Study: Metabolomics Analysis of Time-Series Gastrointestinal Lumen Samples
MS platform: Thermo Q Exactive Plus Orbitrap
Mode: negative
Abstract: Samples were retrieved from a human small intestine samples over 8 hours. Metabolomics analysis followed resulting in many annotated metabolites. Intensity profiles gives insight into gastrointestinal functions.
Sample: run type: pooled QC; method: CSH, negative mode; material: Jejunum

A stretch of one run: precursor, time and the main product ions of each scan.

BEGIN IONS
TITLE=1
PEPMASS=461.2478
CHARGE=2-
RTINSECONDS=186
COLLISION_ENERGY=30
78.9574 8
152.9942 100
279.2318 92
280.2350 9
END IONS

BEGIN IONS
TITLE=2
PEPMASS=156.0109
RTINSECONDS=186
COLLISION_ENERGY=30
92.0489 48
156.0109 100
END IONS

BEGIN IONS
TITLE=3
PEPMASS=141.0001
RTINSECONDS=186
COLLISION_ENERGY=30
95.6288 100
END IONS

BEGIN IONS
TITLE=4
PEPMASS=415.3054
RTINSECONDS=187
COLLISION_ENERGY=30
85.1000 10
160.0416 9
195.8274 9
211.1087 10
234.1385 9
239.8437 10
279.2308 16
314.8708 100
332.8837 22
378.8644 45
END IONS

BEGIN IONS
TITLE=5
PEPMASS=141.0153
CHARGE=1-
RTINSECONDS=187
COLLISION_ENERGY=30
84.0396 100
106.4477 96
END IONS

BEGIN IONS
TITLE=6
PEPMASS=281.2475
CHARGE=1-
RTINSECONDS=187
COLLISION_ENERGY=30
70.3100 1
281.2474 100
END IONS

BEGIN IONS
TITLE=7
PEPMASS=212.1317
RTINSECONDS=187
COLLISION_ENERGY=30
92.0490 31
136.0419 24
140.9998 34
146.0959 52
148.1115 100
156.0109 22
END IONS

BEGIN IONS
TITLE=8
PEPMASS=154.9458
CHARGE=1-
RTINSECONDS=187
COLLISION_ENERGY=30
72.9915 1
154.9458 100
END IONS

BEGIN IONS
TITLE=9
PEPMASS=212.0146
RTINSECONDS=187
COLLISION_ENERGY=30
92.0490 26
134.0264 5
136.0421 24
140.9998 33
146.0958 44
148.1116 100
156.0110 21
END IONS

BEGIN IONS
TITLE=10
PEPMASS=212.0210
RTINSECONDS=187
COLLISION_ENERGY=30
92.0489 29
134.0267 5
136.0421 22
140.9999 32
146.0959 45
148.1116 100
156.0110 23
END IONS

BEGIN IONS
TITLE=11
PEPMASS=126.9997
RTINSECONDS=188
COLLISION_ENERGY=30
126.9032 100
END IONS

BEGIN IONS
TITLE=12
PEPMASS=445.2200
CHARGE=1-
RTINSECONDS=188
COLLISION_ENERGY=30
151.1319 56
202.9501 72
313.2552 69
331.2636 100
END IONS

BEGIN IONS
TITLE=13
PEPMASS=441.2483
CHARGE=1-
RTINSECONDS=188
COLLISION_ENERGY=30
197.8573 12
276.9417 8
294.8971 5
311.1501 20
358.8898 17
381.2269 100
END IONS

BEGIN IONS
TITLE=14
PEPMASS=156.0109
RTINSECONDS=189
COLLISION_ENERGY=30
79.9796 2
92.0489 46
156.0109 100
END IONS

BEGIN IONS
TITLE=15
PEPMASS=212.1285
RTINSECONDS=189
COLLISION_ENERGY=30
92.0490 29
134.0267 4
136.0421 25
141.0000 33
146.0958 45
148.1115 100
156.0109 19
END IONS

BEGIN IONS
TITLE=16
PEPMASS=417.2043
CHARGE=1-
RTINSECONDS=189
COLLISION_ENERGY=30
159.9753 67
202.9516 91
314.8725 73
316.8698 100
END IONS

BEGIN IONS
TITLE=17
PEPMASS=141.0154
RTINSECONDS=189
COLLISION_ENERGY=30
71.0903 72
86.0996 81
86.9730 77
93.9397 95
95.0345 86
119.8431 90
126.8836 75
127.0231 100
138.0944 75
141.0188 76
END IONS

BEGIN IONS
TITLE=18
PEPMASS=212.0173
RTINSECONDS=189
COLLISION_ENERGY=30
92.0489 30
136.0422 22
140.9998 37
146.0960 48
148.1116 100
156.0108 22
END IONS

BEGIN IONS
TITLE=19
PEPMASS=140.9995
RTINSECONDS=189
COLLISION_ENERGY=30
102.0420 100
125.6424 84
END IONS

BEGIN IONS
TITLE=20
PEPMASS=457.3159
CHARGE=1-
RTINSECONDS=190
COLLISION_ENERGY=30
121.0755 17
137.9374 17
154.9465 23
172.9575 31
201.0091 24
241.1561 21
392.8490 100
END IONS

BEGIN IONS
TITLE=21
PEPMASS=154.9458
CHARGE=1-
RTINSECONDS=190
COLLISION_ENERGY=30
72.9914 1
154.9458 100
END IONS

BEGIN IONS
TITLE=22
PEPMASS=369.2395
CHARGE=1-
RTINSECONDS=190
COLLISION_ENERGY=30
86.1002 51
142.0455 50
148.0673 53
276.0851 72
304.2160 83
323.3314 100
348.2858 61
END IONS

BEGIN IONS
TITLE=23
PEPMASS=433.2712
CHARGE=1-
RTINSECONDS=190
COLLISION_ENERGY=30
85.1013 55
122.8516 50
175.9435 61
202.9659 77
213.8897 69
235.8287 58
283.2635 100
331.2652 65
374.1431 59
414.8261 65
END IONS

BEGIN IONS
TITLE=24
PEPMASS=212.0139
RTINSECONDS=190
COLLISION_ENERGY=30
92.0490 34
134.0263 6
136.0422 24
140.9999 34
146.0959 46
148.1116 100
156.0109 22
196.8457 6
END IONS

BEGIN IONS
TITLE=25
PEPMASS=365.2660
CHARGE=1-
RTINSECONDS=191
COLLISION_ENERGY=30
283.2631 100
365.2657 20
END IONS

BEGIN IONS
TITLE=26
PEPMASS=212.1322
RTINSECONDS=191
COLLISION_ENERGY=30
92.0489 32
134.0265 6
136.0422 23
141.0000 31
146.0959 47
148.1116 100
156.0109 20
END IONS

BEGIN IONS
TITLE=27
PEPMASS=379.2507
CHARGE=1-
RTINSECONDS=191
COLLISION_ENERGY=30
283.2631 100
END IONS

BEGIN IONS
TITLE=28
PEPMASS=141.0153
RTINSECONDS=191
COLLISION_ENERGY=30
114.4631 100
END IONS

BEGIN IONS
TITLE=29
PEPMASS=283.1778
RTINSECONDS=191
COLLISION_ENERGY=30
283.1688 1
283.1869 1
283.2631 100
283.3371 1
END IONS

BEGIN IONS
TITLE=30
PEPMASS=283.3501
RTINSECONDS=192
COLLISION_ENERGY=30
283.1875 1
283.2631 100
END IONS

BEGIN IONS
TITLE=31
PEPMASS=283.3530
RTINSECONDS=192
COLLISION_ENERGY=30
197.1534 100
END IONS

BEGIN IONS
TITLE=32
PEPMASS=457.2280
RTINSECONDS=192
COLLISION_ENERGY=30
78.8733 4
154.9459 74
172.9565 100
283.2640 15
END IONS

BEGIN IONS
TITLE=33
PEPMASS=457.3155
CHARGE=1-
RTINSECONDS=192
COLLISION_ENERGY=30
154.9458 66
172.9564 100
283.2635 16
END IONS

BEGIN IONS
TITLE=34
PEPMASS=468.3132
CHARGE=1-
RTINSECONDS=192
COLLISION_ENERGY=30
283.2632 100
END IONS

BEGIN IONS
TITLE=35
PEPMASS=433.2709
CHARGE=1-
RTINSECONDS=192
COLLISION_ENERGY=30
93.6088 26
108.2736 24
130.0207 25
199.2969 100
283.2644 47
304.2161 29
END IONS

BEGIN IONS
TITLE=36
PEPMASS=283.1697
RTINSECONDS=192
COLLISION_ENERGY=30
70.8139 100
283.1677 51
END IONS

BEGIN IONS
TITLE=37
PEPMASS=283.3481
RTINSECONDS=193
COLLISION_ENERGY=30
70.8140 100
END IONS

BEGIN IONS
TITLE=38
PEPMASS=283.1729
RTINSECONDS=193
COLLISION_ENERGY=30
283.1897 1
283.2054 1
283.2631 100
283.3216 1
283.3398 1
283.3551 1
END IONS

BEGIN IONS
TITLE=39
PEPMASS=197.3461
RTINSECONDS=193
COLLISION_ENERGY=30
86.7419 94
116.0709 100
143.6385 92
150.2495 97
165.0090 91
END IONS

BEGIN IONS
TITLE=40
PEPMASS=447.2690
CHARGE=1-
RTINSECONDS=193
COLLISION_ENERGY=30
141.0155 23
283.2632 100
365.2654 58
END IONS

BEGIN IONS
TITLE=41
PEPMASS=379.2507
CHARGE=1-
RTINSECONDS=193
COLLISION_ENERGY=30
283.2632 100
END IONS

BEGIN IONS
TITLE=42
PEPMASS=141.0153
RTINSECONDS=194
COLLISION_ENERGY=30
101.5239 83
131.0466 100
END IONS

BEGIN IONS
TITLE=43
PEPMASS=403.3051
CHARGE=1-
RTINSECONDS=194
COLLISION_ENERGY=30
123.9227 7
202.9654 7
220.7462 7
283.2631 8
301.2894 7
331.2661 25
387.2743 10
403.3089 100
END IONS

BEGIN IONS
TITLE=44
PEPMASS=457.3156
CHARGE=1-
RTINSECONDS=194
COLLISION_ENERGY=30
154.9458 67
172.9565 100
197.1538 9
283.2634 15
392.8504 7
END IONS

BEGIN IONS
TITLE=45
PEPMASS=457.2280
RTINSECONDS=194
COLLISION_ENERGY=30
154.9458 64
172.9564 100
283.2631 18
392.8462 8
END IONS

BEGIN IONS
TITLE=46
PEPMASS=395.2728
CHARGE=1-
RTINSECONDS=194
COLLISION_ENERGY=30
75.8848 87
139.3684 100
168.5259 86
200.7362 81
END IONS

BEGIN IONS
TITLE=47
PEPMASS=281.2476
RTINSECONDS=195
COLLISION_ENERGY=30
70.3099 1
281.2475 100
END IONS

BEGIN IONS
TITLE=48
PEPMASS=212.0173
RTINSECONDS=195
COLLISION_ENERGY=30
92.0489 33
134.0268 5
136.0421 23
141.0000 33
146.0959 49
148.1116 100
156.0107 22
END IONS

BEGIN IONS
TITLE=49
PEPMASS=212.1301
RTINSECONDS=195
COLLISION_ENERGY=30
92.0490 31
134.0263 5
136.0423 21
140.9999 33
146.0959 45
148.1116 100
156.0108 23
END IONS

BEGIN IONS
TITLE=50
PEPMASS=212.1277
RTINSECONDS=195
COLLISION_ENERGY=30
92.0489 32
134.0268 4
136.0420 25
140.9998 31
146.0959 48
148.1115 100
156.0109 22
END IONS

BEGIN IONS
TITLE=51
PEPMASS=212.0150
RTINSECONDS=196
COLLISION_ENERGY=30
92.0489 28
134.0266 5
136.0423 21
140.9998 31
146.0959 49
148.1116 100
156.0108 23
212.0150 7
END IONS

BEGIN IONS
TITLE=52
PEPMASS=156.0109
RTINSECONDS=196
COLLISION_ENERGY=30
78.9716 2
92.0490 45
156.0109 100
END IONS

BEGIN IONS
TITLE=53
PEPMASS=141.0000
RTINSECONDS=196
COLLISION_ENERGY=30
79.0585 90
88.0918 85
106.8684 77
112.0320 83
128.0132 100
134.0906 88
END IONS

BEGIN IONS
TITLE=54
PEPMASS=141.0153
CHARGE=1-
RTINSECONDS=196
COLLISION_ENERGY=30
86.5429 79
92.2165 100
130.2250 78
END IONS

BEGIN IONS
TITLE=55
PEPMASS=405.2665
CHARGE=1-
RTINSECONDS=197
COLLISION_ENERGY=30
309.2787 100
END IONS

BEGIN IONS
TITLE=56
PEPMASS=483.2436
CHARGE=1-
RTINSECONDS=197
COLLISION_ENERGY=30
154.9457 63
172.9564 100
309.2784 25
END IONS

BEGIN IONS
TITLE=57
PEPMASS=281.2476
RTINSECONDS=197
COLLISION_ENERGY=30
281.2475 100
281.3200 1
END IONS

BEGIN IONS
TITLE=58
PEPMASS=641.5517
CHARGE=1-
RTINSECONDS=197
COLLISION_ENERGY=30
309.2787 100
641.5460 9
END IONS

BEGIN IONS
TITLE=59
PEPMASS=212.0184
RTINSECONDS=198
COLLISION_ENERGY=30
92.0489 32
134.0266 6
136.0420 24
141.0000 31
146.0959 44
148.1116 100
156.0109 23
END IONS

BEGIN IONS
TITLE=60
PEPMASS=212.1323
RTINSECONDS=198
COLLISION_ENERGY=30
92.0490 30
136.0420 22
140.9999 32
146.0959 47
148.1115 100
156.0110 20
END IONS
